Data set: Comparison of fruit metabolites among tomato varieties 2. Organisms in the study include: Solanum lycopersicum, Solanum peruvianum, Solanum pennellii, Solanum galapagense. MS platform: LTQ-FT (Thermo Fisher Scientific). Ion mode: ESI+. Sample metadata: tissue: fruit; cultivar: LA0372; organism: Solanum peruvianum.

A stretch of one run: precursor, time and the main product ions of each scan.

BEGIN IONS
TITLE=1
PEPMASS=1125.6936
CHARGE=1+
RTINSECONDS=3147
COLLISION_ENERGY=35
995.5586 33
996.5549 67
1039.7200 40
1065.8649 43
1066.7305 472
1067.6326 999
1068.5425 27
1097.6390 48
1106.7563 90
1107.6113 265
END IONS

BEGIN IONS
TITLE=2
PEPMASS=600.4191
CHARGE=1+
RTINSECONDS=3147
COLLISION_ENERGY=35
221.1793 200
247.2241 136
255.2547 170
270.1396 134
287.2202 135
352.4030 133
383.3469 140
435.0755 155
479.1039 330
508.2905 275
564.3256 153
567.4223 380
582.4095 999
583.1395 469
END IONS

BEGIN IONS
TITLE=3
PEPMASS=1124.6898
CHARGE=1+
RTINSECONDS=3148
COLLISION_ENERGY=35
864.6238 21
994.6855 33
995.5842 75
1038.6401 36
1065.7555 327
1066.6395 999
1067.5674 51
1096.6415 40
1105.8247 90
1106.6379 256
END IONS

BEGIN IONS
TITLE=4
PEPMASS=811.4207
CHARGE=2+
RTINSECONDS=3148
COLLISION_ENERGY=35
666.3658 188
679.9030 147
680.6014 559
722.9471 169
736.7718 999
737.4706 312
788.4619 215
794.0258 83
802.0872 72
1066.5042 85
1164.8020 111
1165.6046 171
1166.5549 73
1222.5331 102
END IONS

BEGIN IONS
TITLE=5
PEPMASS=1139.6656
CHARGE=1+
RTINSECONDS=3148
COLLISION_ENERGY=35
1010.4946 45
1053.6011 31
1081.5232 999
1082.5343 44
1111.5963 32
1121.5828 395
END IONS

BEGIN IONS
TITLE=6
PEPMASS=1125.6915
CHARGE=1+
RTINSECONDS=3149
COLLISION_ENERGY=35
995.5580 25
996.5676 64
1039.5591 42
1063.7156 24
1065.9128 42
1066.7124 272
1067.5927 999
1068.6709 26
1097.0410 21
1097.7627 39
1107.4863 336
END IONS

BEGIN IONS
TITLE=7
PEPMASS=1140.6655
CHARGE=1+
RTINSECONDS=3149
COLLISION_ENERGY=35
1011.6976 33
1054.5890 31
1081.6912 282
1082.5940 999
1083.6241 25
1112.7032 26
1121.7981 79
1122.6005 430
END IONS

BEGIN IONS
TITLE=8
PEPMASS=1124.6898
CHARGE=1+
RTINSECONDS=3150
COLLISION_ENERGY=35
864.4988 28
899.5372 20
994.6827 21
995.5811 65
1038.5751 33
1065.8052 301
1066.6392 999
1067.5896 42
1096.5568 30
1105.8138 45
1106.6670 278
END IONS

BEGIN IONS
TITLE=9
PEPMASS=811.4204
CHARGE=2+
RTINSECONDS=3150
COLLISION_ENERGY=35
666.3388 83
680.2693 538
681.0172 159
722.8065 104
728.0335 69
736.7288 999
737.4659 458
788.5195 297
793.6330 113
1065.4408 62
1066.5232 112
1164.6816 123
1165.5569 210
1222.6489 74
END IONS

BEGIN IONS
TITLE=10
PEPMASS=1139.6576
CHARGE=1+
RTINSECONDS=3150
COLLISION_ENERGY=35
1010.6152 45
1053.5283 28
1081.5363 999
1082.6348 34
1111.5692 24
1121.5082 361
END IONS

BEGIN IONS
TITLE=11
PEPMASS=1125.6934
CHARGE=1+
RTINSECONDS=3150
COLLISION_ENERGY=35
995.5870 51
996.5742 56
1038.8044 24
1039.6989 42
1065.8333 68
1066.6115 709
1067.5973 999
1096.5730 21
1097.6028 34
1106.5656 148
1107.5999 249
END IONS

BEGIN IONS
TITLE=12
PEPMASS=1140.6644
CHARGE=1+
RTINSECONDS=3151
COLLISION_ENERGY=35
1010.5125 39
1011.5444 36
1053.5707 23
1054.5885 24
1081.5559 999
1082.5811 835
1111.5780 30
1112.6376 21
1121.6033 358
1122.5890 361
END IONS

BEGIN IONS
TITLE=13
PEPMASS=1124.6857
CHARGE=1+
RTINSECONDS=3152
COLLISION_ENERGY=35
994.6550 31
995.6250 81
1038.5964 36
1065.8044 342
1066.6475 999
1067.7339 35
1096.6577 44
1105.7891 59
1106.6516 231
END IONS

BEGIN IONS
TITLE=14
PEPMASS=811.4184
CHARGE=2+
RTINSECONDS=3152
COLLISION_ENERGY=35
666.1359 146
680.2413 531
680.9729 201
722.7617 115
723.6155 81
736.7742 999
737.4650 347
788.3066 149
789.0950 91
793.6735 106
1164.4794 82
1165.4840 192
1166.5226 78
1222.5266 82
END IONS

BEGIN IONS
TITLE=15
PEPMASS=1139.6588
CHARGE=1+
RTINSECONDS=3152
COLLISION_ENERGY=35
1010.4863 36
1053.5564 33
1081.5142 999
1082.4927 37
1111.5375 25
1121.5690 378
END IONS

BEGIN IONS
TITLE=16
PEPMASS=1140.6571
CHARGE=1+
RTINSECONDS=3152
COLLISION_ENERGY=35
1011.6417 38
1054.6111 21
1081.5647 259
1082.5923 999
1083.6580 22
1112.5637 27
1121.5980 65
1122.5651 395
END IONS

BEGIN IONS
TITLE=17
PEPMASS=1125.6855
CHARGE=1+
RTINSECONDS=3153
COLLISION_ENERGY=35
864.5261 23
995.6796 75
996.6316 55
1038.6152 38
1039.6008 35
1066.5916 999
1067.5894 876
1096.5886 39
1097.5583 27
1106.6265 214
1107.6021 241
END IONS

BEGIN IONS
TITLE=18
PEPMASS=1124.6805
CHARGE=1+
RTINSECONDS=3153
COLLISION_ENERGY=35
864.5229 24
994.4980 21
995.5856 68
1038.6290 33
1065.5454 253
1066.5820 999
1067.5642 38
1096.6201 30
1105.7054 55
1106.6431 234
END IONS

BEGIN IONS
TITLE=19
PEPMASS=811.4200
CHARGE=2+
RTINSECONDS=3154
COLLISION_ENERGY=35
666.2495 102
680.3676 472
722.9480 132
727.8437 44
736.9173 999
788.4999 168
793.7264 118
995.3983 32
1066.5129 72
1164.4822 56
1165.4641 145
1166.4604 40
1221.6544 42
1222.5444 63
END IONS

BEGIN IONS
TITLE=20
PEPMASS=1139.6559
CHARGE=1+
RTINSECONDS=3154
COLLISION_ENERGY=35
1010.4910 45
1053.6406 31
1081.5448 999
1082.5437 38
1111.4644 32
1121.5630 385
END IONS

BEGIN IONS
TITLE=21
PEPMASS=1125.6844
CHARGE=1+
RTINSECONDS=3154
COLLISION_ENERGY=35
995.5969 68
996.6013 53
1038.7605 31
1039.7708 28
1066.5364 999
1067.5846 737
1096.6113 30
1097.6080 34
1106.5742 224
1107.6206 208
END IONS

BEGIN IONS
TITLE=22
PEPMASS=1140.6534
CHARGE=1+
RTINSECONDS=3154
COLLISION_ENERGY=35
1010.5535 41
1011.6171 38
1053.5226 24
1054.5532 33
1081.6056 888
1082.5540 999
1111.6423 24
1112.6599 31
1121.6366 336
1122.5735 427
END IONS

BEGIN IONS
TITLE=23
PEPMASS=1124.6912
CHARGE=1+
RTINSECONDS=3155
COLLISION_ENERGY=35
995.4282 87
1038.5994 36
1066.4934 999
1067.6294 35
1096.5269 34
1106.5790 264
END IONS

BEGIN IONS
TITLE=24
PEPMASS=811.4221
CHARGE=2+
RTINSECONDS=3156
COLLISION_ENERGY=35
666.4132 155
680.2610 469
680.9382 141
722.9664 184
728.0627 48
736.7724 999
737.5020 331
788.3566 189
793.6344 124
1066.5712 85
1164.4559 61
1165.4753 167
1166.6331 77
1222.4863 103
END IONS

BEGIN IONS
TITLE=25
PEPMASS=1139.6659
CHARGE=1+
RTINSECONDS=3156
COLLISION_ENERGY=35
1010.4735 32
1053.7040 27
1081.5654 999
1082.6477 23
1111.7039 29
1121.5912 381
END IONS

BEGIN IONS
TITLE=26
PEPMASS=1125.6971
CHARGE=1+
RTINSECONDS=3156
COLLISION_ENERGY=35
995.4492 22
996.6196 63
1039.5549 35
1066.0659 48
1066.8671 272
1067.6279 999
1068.5585 25
1097.6090 46
1106.9365 41
1107.6575 278
END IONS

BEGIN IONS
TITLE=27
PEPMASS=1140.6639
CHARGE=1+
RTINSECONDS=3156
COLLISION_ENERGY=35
1010.4565 46
1011.6111 45
1053.5460 22
1054.5831 31
1081.5957 868
1082.5737 999
1083.5569 21
1112.6221 29
1121.6066 308
1122.5872 400
END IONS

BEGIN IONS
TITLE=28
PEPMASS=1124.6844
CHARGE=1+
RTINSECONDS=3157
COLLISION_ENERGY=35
864.5754 24
995.5784 93
1038.5859 44
1062.7734 23
1066.0248 342
1066.6461 999
1067.5432 47
1096.6156 54
1106.5969 322
END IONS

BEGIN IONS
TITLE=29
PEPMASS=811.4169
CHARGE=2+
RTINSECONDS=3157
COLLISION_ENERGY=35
666.2386 109
680.2290 371
681.0408 128
722.8051 86
736.9193 999
737.9575 61
788.3139 132
789.0806 60
794.1489 66
1066.5400 53
1164.4846 63
1165.5330 159
1166.4902 58
1222.4963 70
END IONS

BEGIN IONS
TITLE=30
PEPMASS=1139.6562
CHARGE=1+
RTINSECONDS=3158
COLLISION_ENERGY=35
1010.5488 39
1053.5867 25
1081.5496 999
1082.6091 31
1111.4897 31
1121.6053 366
END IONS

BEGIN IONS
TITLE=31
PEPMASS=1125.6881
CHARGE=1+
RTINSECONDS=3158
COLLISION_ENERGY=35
864.4771 27
995.6284 77
996.6134 54
1038.5226 34
1039.5955 35
1066.5896 999
1067.6285 908
1068.5190 21
1096.6185 29
1097.7227 29
1106.5540 220
1107.6028 253
END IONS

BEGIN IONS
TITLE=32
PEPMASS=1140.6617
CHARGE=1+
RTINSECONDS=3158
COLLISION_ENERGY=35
1011.6007 36
1054.4565 36
1081.7103 237
1082.6089 999
1083.5840 23
1112.6088 25
1122.0356 128
1122.6697 356
END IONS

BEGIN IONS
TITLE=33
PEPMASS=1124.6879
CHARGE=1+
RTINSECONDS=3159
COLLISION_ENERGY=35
864.5255 22
994.5962 23
995.6128 78
1038.4700 42
1062.6570 38
1066.0099 393
1066.6553 999
1067.6799 36
1096.6652 44
1106.5896 326
END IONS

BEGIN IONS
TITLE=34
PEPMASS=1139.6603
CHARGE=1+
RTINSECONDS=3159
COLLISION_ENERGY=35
1010.5344 40
1053.5414 34
1081.5012 999
1082.5892 55
1111.5438 30
1121.6165 409
END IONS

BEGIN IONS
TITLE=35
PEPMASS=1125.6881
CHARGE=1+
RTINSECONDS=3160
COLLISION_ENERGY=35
864.5724 22
995.6295 66
996.6042 52
1038.6570 34
1039.6343 25
1066.6488 999
1067.6196 706
1096.5884 33
1097.7173 26
1106.6030 227
1107.6340 194
END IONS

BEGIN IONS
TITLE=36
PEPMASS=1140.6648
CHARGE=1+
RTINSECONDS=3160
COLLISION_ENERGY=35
1011.6685 39
1054.6301 28
1081.5765 196
1082.5881 999
1112.5757 25
1121.7306 85
1122.5692 361
END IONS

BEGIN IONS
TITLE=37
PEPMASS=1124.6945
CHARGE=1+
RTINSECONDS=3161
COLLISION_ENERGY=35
994.5331 23
995.6731 65
1038.5887 40
1065.6453 345
1066.6390 999
1067.6538 26
1096.6224 43
1105.7822 87
1106.6477 251
END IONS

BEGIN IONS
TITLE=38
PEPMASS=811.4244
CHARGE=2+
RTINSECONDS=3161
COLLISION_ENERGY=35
666.2596 110
680.2319 455
680.9957 146
722.7835 110
728.1665 57
736.7592 999
737.4807 314
788.5406 202
794.0815 77
1066.4705 65
1164.5664 89
1165.5297 192
1166.5084 49
1222.5220 77
END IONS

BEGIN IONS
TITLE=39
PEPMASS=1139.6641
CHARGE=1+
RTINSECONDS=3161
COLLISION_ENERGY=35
1010.4755 44
1053.6298 29
1081.5166 999
1082.5817 24
1111.7028 30
1121.5872 363
END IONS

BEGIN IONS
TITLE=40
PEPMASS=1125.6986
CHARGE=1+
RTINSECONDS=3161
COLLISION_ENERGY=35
864.5868 21
995.6096 55
996.6221 64
1038.8000 24
1039.6711 38
1065.9998 102
1066.6638 702
1067.6010 999
1096.6460 22
1097.6260 40
1106.6121 169
1107.6505 276
END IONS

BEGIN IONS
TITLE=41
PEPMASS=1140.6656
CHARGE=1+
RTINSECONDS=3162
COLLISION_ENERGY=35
1011.5408 41
1054.5417 27
1081.6367 522
1082.5823 999
1083.5659 25
1112.6317 30
1121.5804 173
1122.5730 455
END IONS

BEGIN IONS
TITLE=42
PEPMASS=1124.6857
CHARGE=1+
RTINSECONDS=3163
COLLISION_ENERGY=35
864.5667 20
994.5732 23
995.5693 82
1038.5900 36
1065.7855 373
1066.6377 999
1067.6986 33
1096.6119 48
1105.7844 67
1106.6316 256
END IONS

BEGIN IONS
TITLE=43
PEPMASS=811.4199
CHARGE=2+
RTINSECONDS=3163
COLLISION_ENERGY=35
666.2125 158
680.2239 522
681.0132 158
722.7755 146
728.0696 80
736.7427 999
737.4951 356
788.5469 241
794.0899 80
1066.4434 115
1164.5803 107
1165.5635 220
1166.5679 66
1222.5443 87
END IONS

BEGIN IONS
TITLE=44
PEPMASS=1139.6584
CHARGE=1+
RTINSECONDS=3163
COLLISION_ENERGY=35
1010.4890 37
1053.5614 26
1081.5426 999
1082.6407 32
1111.5293 30
1121.5601 363
END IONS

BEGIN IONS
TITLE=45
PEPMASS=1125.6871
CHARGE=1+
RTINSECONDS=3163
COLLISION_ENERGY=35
864.6185 27
865.6099 22
995.6521 69
996.5872 69
1038.6344 34
1039.6133 30
1065.9434 144
1066.6667 835
1067.6140 999
1068.4771 21
1096.5564 25
1097.6740 39
1106.6436 216
1107.6655 261
END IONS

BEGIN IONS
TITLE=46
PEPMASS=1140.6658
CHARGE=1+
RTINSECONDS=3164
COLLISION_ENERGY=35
1011.5605 43
1054.4937 25
1081.7435 258
1082.5614 999
1083.6028 22
1112.4210 36
1121.8643 77
1122.5421 396
END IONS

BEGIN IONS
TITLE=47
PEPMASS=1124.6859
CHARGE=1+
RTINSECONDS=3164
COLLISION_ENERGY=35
864.5228 20
994.4698 25
995.6196 67
1038.6255 41
1065.5564 312
1066.5736 999
1067.5363 37
1096.6844 36
1105.6675 76
1106.6259 253
END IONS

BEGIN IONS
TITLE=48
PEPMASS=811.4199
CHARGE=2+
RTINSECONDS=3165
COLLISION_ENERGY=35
666.2265 147
680.2523 444
681.0334 170
722.8209 118
736.7704 999
737.4980 379
788.5116 271
794.0542 106
995.3531 51
1066.4719 76
1164.5463 107
1165.5557 181
1166.5796 69
1222.5006 103
END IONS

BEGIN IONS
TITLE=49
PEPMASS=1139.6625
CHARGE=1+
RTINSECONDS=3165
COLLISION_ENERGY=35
1010.4867 35
1053.4529 33
1081.5648 999
1082.6604 27
1111.5106 27
1121.5568 406
END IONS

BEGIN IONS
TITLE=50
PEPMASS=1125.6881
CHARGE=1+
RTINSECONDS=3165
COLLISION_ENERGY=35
864.5806 20
995.0122 22
995.6848 50
996.6422 69
1038.7313 30
1039.6995 33
1065.9185 138
1066.5814 825
1067.6121 999
1068.6047 26
1096.6177 33
1097.5709 34
1106.6306 234
1107.6309 268
END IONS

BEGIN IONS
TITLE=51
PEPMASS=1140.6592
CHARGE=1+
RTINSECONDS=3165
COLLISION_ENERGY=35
1011.6069 37
1054.6311 29
1081.5677 213
1082.5898 999
1083.6008 26
1112.5891 24
1121.7786 107
1122.6499 398
END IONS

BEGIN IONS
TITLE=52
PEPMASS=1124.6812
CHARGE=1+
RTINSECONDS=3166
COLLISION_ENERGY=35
899.5835 24
995.6165 80
1038.6001 38
1066.0126 306
1066.6604 999
1067.7046 37
1096.7107 41
1106.6006 304
END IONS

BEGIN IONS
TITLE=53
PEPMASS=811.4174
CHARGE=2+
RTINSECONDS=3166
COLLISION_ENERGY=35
666.1732 128
680.2218 445
680.9916 146
722.7713 89
723.5015 55
728.0598 59
736.4323 182
737.0380 999
788.5086 225
793.6703 88
1164.4779 60
1165.5011 149
1166.5029 57
1222.4998 81
END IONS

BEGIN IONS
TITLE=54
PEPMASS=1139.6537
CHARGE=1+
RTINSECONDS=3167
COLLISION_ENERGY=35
1010.6633 32
1053.5646 29
1081.5447 999
1082.5032 32
1111.5979 28
1121.5889 394
END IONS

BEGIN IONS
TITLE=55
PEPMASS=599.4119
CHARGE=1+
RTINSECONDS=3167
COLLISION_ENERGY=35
209.2688 132
221.1742 999
223.2753 179
275.2972 150
287.3249 133
299.2731 234
377.2388 137
387.1996 193
391.2468 369
419.2796 386
431.2683 340
507.3889 433
543.2891 271
581.4745 939
END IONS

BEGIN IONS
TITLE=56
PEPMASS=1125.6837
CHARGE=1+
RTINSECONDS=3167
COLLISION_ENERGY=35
995.5879 31
996.6494 78
1038.9048 20
1039.6429 41
1065.9385 44
1066.8420 385
1067.6274 999
1068.5784 30
1097.7206 41
1106.8137 65
1107.6715 278
END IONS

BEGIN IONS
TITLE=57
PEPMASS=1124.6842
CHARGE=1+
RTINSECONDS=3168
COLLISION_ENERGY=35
994.6757 25
995.5978 78
1038.6587 41
1065.7197 279
1066.6034 999
1067.6172 37
1096.7218 34
1105.8895 71
1106.6099 239
END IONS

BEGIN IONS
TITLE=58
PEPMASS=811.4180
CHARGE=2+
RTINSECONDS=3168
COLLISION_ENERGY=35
666.2545 129
667.0686 53
680.3486 521
722.8067 149
728.0237 83
736.7983 999
737.4745 204
788.6260 231
793.6641 97
1066.5062 68
1164.6427 83
1165.5338 175
1166.4882 53
1222.5851 74
END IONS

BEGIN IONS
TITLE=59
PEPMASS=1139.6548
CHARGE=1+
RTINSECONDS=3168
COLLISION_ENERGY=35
1010.5901 50
1053.5837 28
1081.5233 999
1082.6394 25
1111.6445 40
1121.5975 392
END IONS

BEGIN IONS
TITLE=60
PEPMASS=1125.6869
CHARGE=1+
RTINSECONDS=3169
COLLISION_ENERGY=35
995.5656 64
996.6624 39
1038.6722 30
1039.6234 24
1066.5616 999
1067.6005 557
1096.5562 38
1097.6050 24
1106.6055 227
1107.6414 157
END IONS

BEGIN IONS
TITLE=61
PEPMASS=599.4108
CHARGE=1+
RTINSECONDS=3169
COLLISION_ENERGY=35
221.1088 789
223.2495 192
251.1487 163
287.2485 173
299.1846 175
387.2925 258
391.3629 351
419.3865 456
431.2875 351
507.3515 437
541.2602 182
543.3469 279
563.3481 178
581.3537 999
END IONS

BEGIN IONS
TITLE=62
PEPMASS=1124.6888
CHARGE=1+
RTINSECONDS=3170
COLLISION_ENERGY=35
864.5537 22
995.6055 65
1038.5251 48
1065.8685 199
1066.6267 999
1067.6292 44
1096.7084 28
1106.5363 307
END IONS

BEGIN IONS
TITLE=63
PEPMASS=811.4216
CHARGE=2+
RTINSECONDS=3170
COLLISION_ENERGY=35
666.4197 122
680.2633 430
680.9940 125
722.7437 100
736.9282 999
737.8621 51
788.5242 193
793.6024 105
1065.4717 37
1066.4753 56
1164.6399 66
1165.4874 164
1166.5972 45
1222.5242 70
END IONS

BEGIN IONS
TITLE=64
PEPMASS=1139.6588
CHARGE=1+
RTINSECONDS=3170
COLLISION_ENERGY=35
1010.4617 35
1053.5461 26
1081.5081 999
1082.4829 43
1111.5007 35
1121.5769 360
END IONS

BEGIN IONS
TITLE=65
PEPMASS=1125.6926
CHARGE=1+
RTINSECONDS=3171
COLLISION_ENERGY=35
995.7440 47
996.5913 69
1039.6625 38
1065.9885 61
1066.7721 381
1067.6270 999
1068.6841 28
1097.6298 43
1106.7295 80
1107.6215 288
END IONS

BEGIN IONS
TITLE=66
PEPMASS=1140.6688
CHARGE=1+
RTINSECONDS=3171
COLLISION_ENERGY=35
1011.5684 33
1054.5282 37
1081.8330 281
1082.6208 999
1083.4746 28
1112.3315 28
1122.4912 501
END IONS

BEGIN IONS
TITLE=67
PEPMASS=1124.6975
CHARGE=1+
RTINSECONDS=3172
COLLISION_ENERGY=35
995.6740 66
1038.6626 42
1065.6722 87
1066.5815 999
1067.5669 40
1096.6530 31
1106.5967 261
END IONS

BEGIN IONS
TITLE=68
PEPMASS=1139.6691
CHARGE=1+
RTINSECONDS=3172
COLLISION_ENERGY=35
1010.4352 45
1081.5533 999
1082.6870 35
1111.5897 33
1121.6046 385
END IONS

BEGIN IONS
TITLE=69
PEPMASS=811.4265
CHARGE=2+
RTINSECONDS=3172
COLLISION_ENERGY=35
666.5134 122
680.2548 561
681.0019 193
723.0121 147
736.7733 999
737.4876 285
788.4855 184
793.6312 101
1065.5356 61
1066.5143 77
1164.4841 95
1165.4487 184
1166.4375 67
1222.4969 85
END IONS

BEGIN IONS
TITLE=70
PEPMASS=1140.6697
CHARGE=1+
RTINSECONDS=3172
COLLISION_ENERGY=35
1010.5450 38
1011.5903 37
1054.6240 33
1081.6034 738
1082.5730 999
1083.4226 22
1112.6598 28
1121.5452 244
1122.5774 461
END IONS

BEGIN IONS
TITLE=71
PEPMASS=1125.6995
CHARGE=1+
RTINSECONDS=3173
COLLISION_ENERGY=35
864.5409 21
995.6482 61
996.6311 38
1038.6548 32
1039.7733 27
1066.6216 999
1067.6079 597
1096.5630 36
1097.7258 24
1106.6356 236
1107.6298 158
END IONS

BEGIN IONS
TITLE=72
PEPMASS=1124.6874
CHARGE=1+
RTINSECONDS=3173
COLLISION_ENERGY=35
864.4441 23
995.5515 69
1038.5802 43
1065.5835 202
1066.6058 999
1067.6151 43
1096.6693 29
1105.7494 47
1106.5928 235
END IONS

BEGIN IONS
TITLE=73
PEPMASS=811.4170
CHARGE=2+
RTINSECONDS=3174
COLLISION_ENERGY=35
666.2693 97
680.2618 420
680.9374 115
722.7842 118
736.3285 87
736.9993 999
788.3194 158
789.0029 67
793.6302 108
1066.4275 69
1164.4700 74
1165.4880 133
1166.4907 48
1222.4539 78
END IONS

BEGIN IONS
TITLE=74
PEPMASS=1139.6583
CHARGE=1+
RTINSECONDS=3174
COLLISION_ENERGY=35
1010.5936 36
1053.5077 30
1081.5137 999
1082.5667 34
1111.6687 42
1121.5652 385
END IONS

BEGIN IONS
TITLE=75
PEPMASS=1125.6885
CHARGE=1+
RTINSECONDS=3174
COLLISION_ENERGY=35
995.6622 55
996.6444 63
1038.8381 21
1039.6699 30
1065.9856 99
1066.6219 519
1067.6333 999
1096.6157 22
1097.6691 33
1106.5822 128
1107.5800 264
END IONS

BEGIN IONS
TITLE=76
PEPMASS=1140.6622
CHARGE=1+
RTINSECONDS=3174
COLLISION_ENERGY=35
1010.7303 26
1011.7271 39
1053.5972 21
1054.6785 32
1081.6270 678
1082.5668 999
1112.4810 37
1121.5630 236
1122.5635 438
END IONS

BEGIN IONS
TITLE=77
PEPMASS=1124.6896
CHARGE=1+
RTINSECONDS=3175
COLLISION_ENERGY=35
864.5718 23
995.5913 51
1038.6672 33
1066.5251 999
1067.6078 43
1096.5543 35
1106.5376 228
END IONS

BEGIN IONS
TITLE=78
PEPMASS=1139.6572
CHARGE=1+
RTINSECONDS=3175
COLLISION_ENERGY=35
1010.4879 41
1053.4590 33
1081.5745 999
1082.5632 32
1111.5596 27
1121.5558 409
END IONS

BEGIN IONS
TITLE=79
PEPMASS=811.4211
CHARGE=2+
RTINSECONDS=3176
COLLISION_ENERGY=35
666.1668 114
680.2715 374
681.0203 119
723.0172 117
736.9771 999
737.9484 56
788.4197 159
789.0211 61
793.7049 77
1066.4729 64
1164.5098 64
1165.5835 176
1166.5393 48
1222.4740 59
END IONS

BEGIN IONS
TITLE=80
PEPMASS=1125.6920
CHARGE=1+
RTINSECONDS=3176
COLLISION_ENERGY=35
995.6143 49
996.6929 62
1038.5955 20
1039.5808 47
1065.9775 110
1066.6571 561
1067.5856 999
1096.5377 22
1097.7339 39
1106.7024 160
1107.6277 225
END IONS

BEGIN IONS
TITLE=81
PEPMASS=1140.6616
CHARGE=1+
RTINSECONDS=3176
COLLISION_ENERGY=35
1010.5708 47
1011.6044 28
1053.5229 23
1054.4915 26
1081.5688 939
1082.5537 999
1111.6420 24
1112.6786 24
1121.6191 325
1122.5980 411
END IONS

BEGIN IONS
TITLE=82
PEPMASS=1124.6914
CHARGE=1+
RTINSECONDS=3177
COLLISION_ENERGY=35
864.3192 25
994.6631 25
995.5890 69
1038.6304 47
1065.7169 234
1066.5920 999
1067.5779 30
1096.6844 48
1106.0096 67
1106.6807 229
END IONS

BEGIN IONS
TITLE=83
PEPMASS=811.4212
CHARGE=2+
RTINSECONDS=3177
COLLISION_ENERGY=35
666.1670 117
666.9129 66
679.8370 89
680.4672 520
723.0115 145
736.7786 999
737.4313 340
788.3431 130
788.9470 61
793.5836 97
1066.4114 79
1164.5138 75
1165.4952 195
1222.5428 95
END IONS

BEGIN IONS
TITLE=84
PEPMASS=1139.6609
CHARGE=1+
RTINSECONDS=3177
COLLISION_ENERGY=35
1010.5062 46
1053.6119 41
1081.5420 999
1082.6769 37
1111.5266 22
1121.5702 409
END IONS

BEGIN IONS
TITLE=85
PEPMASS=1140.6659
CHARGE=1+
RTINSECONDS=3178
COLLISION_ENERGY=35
1010.5183 24
1011.5537 47
1054.5952 29
1081.7223 459
1082.6575 999
1083.5540 30
1112.6206 38
1121.7473 190
1122.6184 431
END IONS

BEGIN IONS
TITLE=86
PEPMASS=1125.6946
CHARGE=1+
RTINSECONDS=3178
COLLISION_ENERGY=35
995.4608 55
996.5476 61
1039.7334 32
1066.5646 615
1067.5848 999
1096.4937 23
1097.6418 36
1106.6849 137
1107.6581 243
END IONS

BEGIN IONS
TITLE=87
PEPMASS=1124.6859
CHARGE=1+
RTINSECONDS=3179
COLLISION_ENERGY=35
864.4608 20
994.7217 27
995.5724 76
1038.5881 33
1065.7317 245
1066.5781 999
1067.6082 36
1096.6250 40
1106.5374 300
END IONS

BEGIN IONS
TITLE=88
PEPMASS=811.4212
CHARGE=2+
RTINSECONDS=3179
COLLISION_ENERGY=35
666.2311 129
680.2255 490
681.0576 171
722.7485 135
728.1857 83
736.7758 999
737.5580 316
788.3105 144
789.2109 53
793.9583 87
1164.4495 84
1165.5040 187
1166.4745 53
1222.5754 77
END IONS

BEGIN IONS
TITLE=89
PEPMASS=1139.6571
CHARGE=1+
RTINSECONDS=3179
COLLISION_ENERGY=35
1010.5105 42
1053.5149 32
1081.5466 999
1082.5225 26
1111.5254 26
1121.5592 384
END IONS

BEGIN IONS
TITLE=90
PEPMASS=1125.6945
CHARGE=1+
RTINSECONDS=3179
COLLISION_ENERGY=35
864.5046 26
900.5471 21
995.6605 58
996.5928 80
1038.6345 30
1039.5731 34
1066.0203 165
1066.7933 918
1067.6591 999
1096.5612 22
1097.5693 46
1106.6018 193
1107.6150 301
END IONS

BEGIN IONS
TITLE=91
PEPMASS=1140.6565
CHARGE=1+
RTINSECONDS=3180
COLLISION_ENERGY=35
1010.8802 24
1011.7009 33
1054.6113 31
1081.6296 408
1082.5974 999
1083.4860 24
1112.6259 26
1121.5431 135
1122.5756 399
END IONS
